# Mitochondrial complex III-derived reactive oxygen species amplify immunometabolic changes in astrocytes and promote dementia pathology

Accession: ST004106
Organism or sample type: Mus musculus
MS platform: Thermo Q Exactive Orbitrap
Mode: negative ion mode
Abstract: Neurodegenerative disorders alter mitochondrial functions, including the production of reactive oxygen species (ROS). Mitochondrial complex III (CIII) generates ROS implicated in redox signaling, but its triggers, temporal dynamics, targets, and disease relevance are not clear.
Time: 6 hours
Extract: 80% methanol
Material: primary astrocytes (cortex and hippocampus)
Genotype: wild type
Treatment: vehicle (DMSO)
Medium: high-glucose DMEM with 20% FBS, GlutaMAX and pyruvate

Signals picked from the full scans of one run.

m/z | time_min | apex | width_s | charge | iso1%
512.822 | 12.54 | 4.7e6 | 36 | - | -
175.025 | 12.54 | 1.3e6 | 14 | 1 | 4
221.066 | 12.54 | 6.6e5 | 27 | - | -
78.959 | 12.58 | 1.3e7 | 13 | - | -
96.973 | 12.58 | 1.2e6 | 11 | - | -
414.845 | 12.60 | 5.9e6 | 29 | - | -
174.947 | 12.60 | 3.1e6 | 29 | - | -
89.024 | 12.62 | 1.7e6 | 5 | - | -
254.913 | 12.62 | 8.6e5 | 27 | - | -
96.969 | 12.64 | 1.5e8 | 5 | - | -
398.886 | 12.64 | 7.5e5 | 33 | - | -
259.022 | 12.66 | 1.3e6 | 18 | - | -
178.972 | 12.66 | 6.6e5 | 46 | - | -
122.025 | 12.66 | 4.9e5 | 51 | - | -
96.973 | 12.68 | 8.2e5 | 13 | - | -
356.999 | 12.70 | 7.9e5 | 18 | 1 | 10
196.894 | 12.72 | 4.4e6 | 40 | - | -
89.024 | 12.72 | 1.8e6 | 294 | - | -
163.025 | 12.72 | 1.6e6 | 5 | - | -
610.799 | 12.74 | 7.4e5 | 43 | - | -
289.115 | 12.76 | 6.2e5 | 13 | 1 | 12
122.025 | 12.76 | 5.1e5 | 9 | - | -
242.991 | 12.82 | 5.3e5 | 14 | 1 | 6
145.014 | 12.84 | 1.6e7 | 14 | 1 | 6
101.024 | 12.84 | 4.0e6 | 16 | 1 | 5
155.002 | 12.84 | 1.2e6 | 9 | - | -
163.025 | 12.86 | 2.8e6 | 14 | 1 | 6
197.895 | 12.86 | 5.0e5 | 38 | 1 | 14
135.945 | 12.86 | 4.7e5 | 27 | - | -
412.882 | 12.88 | 1.2e6 | 48 | - | -
127.015 | 12.90 | 5.4e5 | 287 | 1 | 5
289.033 | 12.90 | 4.6e5 | 16 | 1 | 9
155.002 | 12.92 | 1.3e6 | 6 | - | -
119.035 | 13.03 | 2.8e6 | 292 | - | -
133.008 | 13.03 | 5.7e5 | 11 | - | -
238.977 | 13.05 | 1.4e6 | 12 | 1 | 5
184.001 | 13.05 | 7.8e5 | 14 | 1 | 6
133.009 | 13.05 | 6.4e5 | 9 | - | -
275.021 | 13.07 | 1.4e6 | 10 | 1 | 10
230.991 | 13.07 | 8.5e5 | 17 | 1 | 5
